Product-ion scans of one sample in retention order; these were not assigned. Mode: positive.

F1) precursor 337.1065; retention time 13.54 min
main peaks: 337.107	117.965	181.029	132.987	335.159	127.146	316.995	178.988	239.200	176.980

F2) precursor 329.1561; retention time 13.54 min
main peaks: 329.158	327.174	245.886	118.967	281.900	305.960	84.056	263.894	262.900	281.875

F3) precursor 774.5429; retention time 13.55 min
main peaks: 774.538	385.276	771.513	772.525	771.575	770.514	629.552	633.526	630.560	184.074

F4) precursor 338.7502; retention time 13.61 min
main peaks: 337.103	337.221	264.266	85.118	99.109	214.033	270.116	324.735	153.133	193.194

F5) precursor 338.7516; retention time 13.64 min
main peaks: 337.104	337.070	314.239	245.100	337.235	264.269	307.221	270.120	318.234	183.068

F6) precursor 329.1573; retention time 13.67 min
main peaks: 329.155	281.900	263.877	264.897	283.147	253.913	160.919	254.916	262.904	283.194

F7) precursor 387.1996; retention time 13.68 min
main peaks: 387.203	385.293	385.261	216.923	222.852
other peaks: 385.198	341.196	324.274	173.014	354.121

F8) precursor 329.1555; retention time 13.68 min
main peaks: 329.158	281.904
other peaks: 271.923	83.086	264.270	149.062	235.891	90.983	191.006	327.278

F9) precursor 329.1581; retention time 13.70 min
main peaks: 329.159	263.889	90.979	262.895
other peaks: 286.908	158.961	162.908	234.905	281.927	80.943

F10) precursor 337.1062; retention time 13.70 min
main peaks: 337.104	335.220	298.275	335.184	335.153	329.989	186.125	225.039	204.111	217.075

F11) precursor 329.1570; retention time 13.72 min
main peaks: 329.156	281.924	257.887	283.148	90.984	282.922
other peaks: 258.882	298.127	281.884	327.219

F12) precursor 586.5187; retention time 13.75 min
main peaks: 586.514	582.869
other peaks: 80.946	583.377	583.860	584.990	459.140	584.847	427.097	322.281

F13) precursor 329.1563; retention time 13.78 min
main peaks: 329.156	281.904	90.975	285.886	217.882	240.877	264.913	283.157	262.905	245.878

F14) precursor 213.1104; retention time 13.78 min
main peaks: 130.086	153.138	197.160	109.105

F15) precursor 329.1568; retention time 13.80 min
main peaks: 329.157	263.887	236.891	230.884	286.899
other peaks: 192.874	283.153	222.820	254.905	280.915

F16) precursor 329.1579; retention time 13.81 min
main peaks: 329.157	281.899	283.154	248.897	263.895
other peaks: 236.277	280.907	262.869	189.178	238.868

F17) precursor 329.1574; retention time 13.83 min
main peaks: 329.156	90.976	263.894	235.898	243.885	230.895	249.903	262.911	227.074	305.969

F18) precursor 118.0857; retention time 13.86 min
main peaks: 118.087	116.971	117.982	117.958
other peaks: 116.946	117.112

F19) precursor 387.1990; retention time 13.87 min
main peaks: 387.199	385.254	385.289	339.360
other peaks: 341.212	385.203	340.044	283.981	227.093	346.245

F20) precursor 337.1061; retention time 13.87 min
main peaks: 337.106	335.228	189.013
other peaks: 134.997	204.053	135.968	137.056	153.045	159.126	319.280

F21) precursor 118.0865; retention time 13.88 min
main peaks: 118.087	91.943

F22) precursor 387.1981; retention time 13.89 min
main peaks: 387.199	385.239
other peaks: 341.194	211.995	149.037	230.990	339.262	240.924	384.870	300.004

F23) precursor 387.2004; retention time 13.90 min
main peaks: 387.196	385.257	341.192	385.296	216.923	218.919
other peaks: 329.144	248.007	255.020	122.106

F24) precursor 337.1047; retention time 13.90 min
main peaks: 337.103	335.187	335.226	167.023	90.978	80.951	190.902	142.994	99.112
other peaks: 99.079

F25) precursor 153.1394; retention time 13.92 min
main peaks: 153.138
other peaks: 133.933	135.064

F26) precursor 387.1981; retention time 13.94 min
main peaks: 387.200	385.253	385.291	341.188	315.200
other peaks: 179.073	141.997	339.343	385.206	265.254

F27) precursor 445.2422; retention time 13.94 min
main peaks: 445.239	443.333
other peaks: 399.185	399.228	443.275	433.029	155.104	387.233	243.064	376.325

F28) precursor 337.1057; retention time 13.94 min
main peaks: 337.102	325.756	135.005	90.978	335.272	283.205	335.215	335.181
other peaks: 335.309	195.080

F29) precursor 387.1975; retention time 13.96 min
main peaks: 387.198	385.258	385.298
other peaks: 381.398	117.043	147.013	363.124	325.064	283.137	284.814

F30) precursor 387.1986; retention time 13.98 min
main peaks: 387.197	385.253	385.288	341.191
other peaks: 385.206	385.109	232.073	323.965	147.068	164.184

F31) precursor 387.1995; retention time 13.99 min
main peaks: 387.198	385.257	385.290	234.785	216.924	297.086	385.160
other peaks: 117.963	172.102	257.037

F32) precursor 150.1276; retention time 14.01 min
main peaks: 150.125	80.948	135.104
other peaks: 132.102	111.065	82.947	134.095

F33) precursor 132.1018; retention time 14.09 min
main peaks: 132.104	86.094	111.022	121.962	115.962	112.016	97.010	88.005	107.014	116.973

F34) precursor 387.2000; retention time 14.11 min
main peaks: 387.199	385.260
other peaks: 80.946	341.199	368.194	304.979	216.916	339.345	226.952	115.963

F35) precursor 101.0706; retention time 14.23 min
main peaks: 101.071	98.008

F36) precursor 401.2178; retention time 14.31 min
main peaks: 352.681	353.180	353.678	389.714	399.311	354.177	360.195	344.670	390.210	264.092

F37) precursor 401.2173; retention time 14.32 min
main peaks: 352.680	353.680	389.713	390.717	399.241	265.102	354.180	390.222	189.163	193.020

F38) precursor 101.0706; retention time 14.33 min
main peaks: 101.070	99.008
other peaks: 98.006

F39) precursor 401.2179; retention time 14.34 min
main peaks: 352.681	389.716	353.184	390.213	353.684	360.692	399.315	399.240
other peaks: 399.207	147.117

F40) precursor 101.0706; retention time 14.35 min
main peaks: 101.070
other peaks: 99.003	98.008

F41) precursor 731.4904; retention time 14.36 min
main peaks: 687.445	686.440	688.447
other peaks: 184.072	727.978	685.445	731.498	728.478	689.448	666.516

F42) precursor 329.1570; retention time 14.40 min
main peaks: 329.155	90.975	263.891	158.966	262.887	283.148	327.251	232.878	245.842	326.858

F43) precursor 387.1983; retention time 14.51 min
main peaks: 387.199	385.257
other peaks: 341.198	216.925	90.934	123.963	342.198	132.988	367.043	221.146

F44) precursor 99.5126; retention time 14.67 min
main peaks: 97.009	88.004	98.007
other peaks: 93.957	89.006	95.940	95.995	88.081	78.998

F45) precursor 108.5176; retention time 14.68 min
main peaks: 98.013	106.015	97.010	88.007	87.004	105.015	99.014	107.015
other peaks: 96.007	77.999

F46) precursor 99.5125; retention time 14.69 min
main peaks: 97.009	88.005	89.000
other peaks: 79.000	96.010	87.004	98.010	97.127	97.077	77.998

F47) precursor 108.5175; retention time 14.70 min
main peaks: 87.004	96.009	98.013	97.011	95.012	106.016	86.004
other peaks: 77.999	79.001	92.118

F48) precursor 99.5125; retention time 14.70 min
main peaks: 97.009	87.004	96.010	98.008	88.002	89.001
other peaks: 90.948	79.000	88.063	94.941

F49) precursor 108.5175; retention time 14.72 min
main peaks: 87.004	96.008	98.014	95.011	105.014	77.997
other peaks: 86.006	97.011	99.013	88.003

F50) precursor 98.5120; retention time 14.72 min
main peaks: 96.009	87.004	97.010	86.009
other peaks: 78.999	90.006	82.012	86.923	94.945

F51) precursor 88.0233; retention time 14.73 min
main peaks: 86.006	77.998

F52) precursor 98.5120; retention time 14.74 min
main peaks: 96.010	87.003	97.010	88.004	88.025	86.007
other peaks: 95.012	78.000	86.961	96.083

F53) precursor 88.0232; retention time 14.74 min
main peaks: 86.007	85.004

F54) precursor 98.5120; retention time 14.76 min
main peaks: 96.010	87.004	97.010
other peaks: 95.011	90.945	88.003	78.000	86.005	82.996	90.002

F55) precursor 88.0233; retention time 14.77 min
main peaks: 86.005	76.032

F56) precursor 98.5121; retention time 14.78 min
main peaks: 96.009	87.004
other peaks: 97.010	77.998	95.011	90.948	88.022	90.010	87.115	86.001

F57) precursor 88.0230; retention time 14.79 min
main peaks: 86.006	77.999

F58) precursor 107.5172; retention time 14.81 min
main peaks: 86.007	87.004	95.011	104.016	96.009	93.019	104.034	95.986	99.017
other peaks: 76.999

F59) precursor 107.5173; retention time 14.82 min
main peaks: 87.004	95.012	93.020	86.006	90.907	96.012	104.013	99.016	105.033	98.920

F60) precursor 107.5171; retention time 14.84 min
main peaks: 95.011	86.007	96.009	87.004	93.021	91.129	98.016	103.952	97.013
other peaks: 92.955

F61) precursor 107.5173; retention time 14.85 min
main peaks: 95.011	86.008	104.019	87.004	99.020	96.010	98.016	93.020	90.906	105.012

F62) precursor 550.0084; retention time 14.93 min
main peaks: 526.992	527.497	133.969	538.507	526.510	115.957
other peaks: 528.991	528.004	537.504	539.003

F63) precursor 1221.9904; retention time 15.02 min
main peaks: 1221.979	375.147	218.995	307.009	852.968	671.839	942.499	673.579	1186.973	496.924

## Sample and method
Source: Mus musculus
MS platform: maXis
Treatment: poly I:C, no Streptococcus
Material: small intestine
Data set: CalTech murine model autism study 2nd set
